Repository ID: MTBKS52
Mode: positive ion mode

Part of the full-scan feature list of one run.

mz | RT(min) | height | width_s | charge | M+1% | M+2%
112.974 | 3.96 | 6.1e0 | 4 | - | - | -
580.140 | 3.97 | 9.1e0 | 4 | - | - | -
111.021 | 3.97 | 2.3e1 | 2 | - | - | -
102.096 | 3.98 | 3.0e1 | 22 | - | - | -
114.975 | 3.98 | 7.1e0 | 7 | - | - | -
130.976 | 3.99 | 2.6e1 | 6 | - | - | -
169.983 | 3.99 | 1.2e1 | 5 | - | - | -
139.030 | 3.99 | 4.1e0 | 4 | - | - | -
131.972 | 3.99 | 4.1e0 | 5 | - | - | -
110.024 | 4.00 | 9.1e0 | 9 | - | - | -
115.969 | 4.01 | 1.2e1 | 4 | - | - | -
201.016 | 4.02 | 1.6e1 | 7 | - | - | -
130.971 | 4.03 | 2.8e1 | 6 | - | - | -
102.017 | 4.03 | 5.1e0 | 5 | - | - | -
209.155 | 4.03 | 1.4e1 | 4 | - | - | -
618.565 | 4.04 | 2.2e1 | 2 | - | - | -
330.558 | 4.05 | 3.0e1 | 3 | - | - | -
1151.320 | 4.07 | 1.7e1 | 4 | - | - | -
130.016 | 4.07 | 6.1e0 | 6 | - | - | -
194.511 | 4.08 | 7.1e0 | 3 | - | - | -
727.215 | 4.08 | 3.7e1 | 5 | - | - | -
1068.127 | 4.08 | 3.7e1 | 2 | - | - | -
436.028 | 4.08 | 3.2e1 | 4 | - | - | -
100.513 | 4.10 | 6.1e0 | 13 | - | - | -
151.048 | 4.11 | 3.6e1 | 3 | - | - | -
481.103 | 4.12 | 1.3e1 | 3 | - | - | -
773.206 | 4.13 | 3.0e1 | 3 | - | - | -
159.104 | 4.13 | 1.6e1 | 3 | - | - | -
110.024 | 4.13 | 1.2e1 | 7 | - | - | -
182.984 | 4.13 | 1.0e1 | 7 | - | - | -
330.559 | 4.15 | 1.9e1 | 4 | - | - | -
102.018 | 4.15 | 4.1e0 | 4 | - | - | -
592.115 | 4.16 | 2.7e1 | 3 | - | - | -
111.022 | 4.16 | 2.4e1 | 8 | - | - | -
565.403 | 4.16 | 8.1e0 | 3 | - | - | -
130.974 | 4.17 | 3.5e1 | 5 | - | - | -
664.099 | 4.17 | 2.7e1 | 4 | - | - | -
130.970 | 4.18 | 2.6e1 | 8 | - | - | -
310.046 | 4.18 | 1.4e1 | 4 | - | - | -
143.962 | 4.18 | 4.1e0 | 4 | - | - | -
128.956 | 4.19 | 3.1e1 | 11 | - | - | -
159.109 | 4.19 | 1.9e1 | 3 | - | - | -
199.066 | 4.19 | 1.7e1 | 3 | - | - | -
100.509 | 4.20 | 8.0e0 | 5 | - | - | -
169.985 | 4.20 | 7.1e0 | 5 | - | - | -
568.551 | 4.20 | 5.1e0 | 3 | - | - | -
598.184 | 4.21 | 2.1e1 | 2 | - | - | -
158.007 | 4.22 | 1.2e1 | 4 | - | - | -
757.226 | 4.23 | 1.7e1 | 3 | - | - | -
111.983 | 4.23 | 1.4e1 | 5 | - | - | -
112.024 | 4.24 | 1.5e1 | 6 | - | - | -
111.020 | 4.26 | 2.7e1 | 6 | - | - | -
599.176 | 4.27 | 1.8e1 | 4 | - | - | -
325.058 | 4.28 | 2.6e1 | 3 | - | - | -
627.175 | 4.28 | 6.7e0 | 6 | - | - | -
651.087 | 4.29 | 2.8e1 | 4 | - | - | -
151.960 | 4.29 | 6.1e0 | 3 | - | - | -
153.019 | 4.30 | 3.4e0 | 5 | - | - | -
111.025 | 4.32 | 2.8e1 | 6 | - | - | -
186.963 | 4.32 | 2.4e1 | 8 | - | - | -
110.022 | 4.32 | 1.7e1 | 6 | - | - | -
128.958 | 4.33 | 3.8e1 | 5 | - | - | -
182.994 | 4.33 | 2.2e1 | 3 | - | - | -
111.985 | 4.33 | 1.6e1 | 7 | - | - | -
593.163 | 4.34 | 1.9e1 | 7 | - | - | -
114.975 | 4.35 | 1.0e1 | 5 | - | - | -
112.967 | 4.35 | 7.7e0 | 6 | - | - | -
145.934 | 4.35 | 6.4e0 | 8 | - | - | -
139.969 | 4.35 | 6.1e0 | 7 | - | - | -
169.989 | 4.35 | 1.0e1 | 11 | - | - | -
155.005 | 4.36 | 2.6e1 | 13 | - | - | -
149.955 | 4.37 | 6.1e0 | 5 | - | - | -
141.002 | 4.37 | 4.1e0 | 5 | - | - | -
126.098 | 4.37 | 3.0e0 | 3 | - | - | -
811.135 | 4.38 | 2.9e1 | 3 | - | - | -
105.040 | 4.38 | 2.6e1 | 3 | - | - | -
407.060 | 4.38 | 8.6e0 | 2 | - | - | -
237.189 | 4.38 | 5.1e0 | 3 | - | - | -
578.183 | 4.38 | 3.0e0 | 5 | - | - | -
143.969 | 4.41 | 8.5e0 | 5 | - | - | -
801.199 | 4.41 | 3.6e1 | 3 | - | - | -
840.139 | 4.41 | 3.6e1 | 2 | - | - | -
1465.318 | 4.41 | 2.4e1 | 4 | - | - | -
115.972 | 4.41 | 1.2e1 | 13 | - | - | -
720.097 | 4.41 | 9.1e0 | 3 | - | - | -
1302.298 | 4.42 | 4.2e1 | 2 | - | - | -
785.202 | 4.42 | 2.4e1 | 3 | - | - | -
142.970 | 4.42 | 6.6e0 | 5 | - | - | -
186.968 | 4.43 | 2.2e1 | 4 | - | - | -
130.015 | 4.43 | 6.1e0 | 7 | - | - | -
111.989 | 4.46 | 1.6e1 | 9 | - | - | -
235.193 | 4.46 | 1.3e1 | 5 | - | - | -
182.991 | 4.46 | 1.8e1 | 4 | - | - | -
565.172 | 4.47 | 1.9e1 | 3 | - | - | -
100.507 | 4.48 | 7.1e0 | 8 | - | - | -
145.937 | 4.48 | 7.1e0 | 4 | - | - | -
111.523 | 4.49 | 8.1e0 | 4 | - | - | -
737.756 | 4.49 | 4.1e0 | 3 | - | - | -
155.007 | 4.50 | 3.3e1 | 4 | - | - | -
737.095 | 4.50 | 1.7e1 | 4 | - | - | -
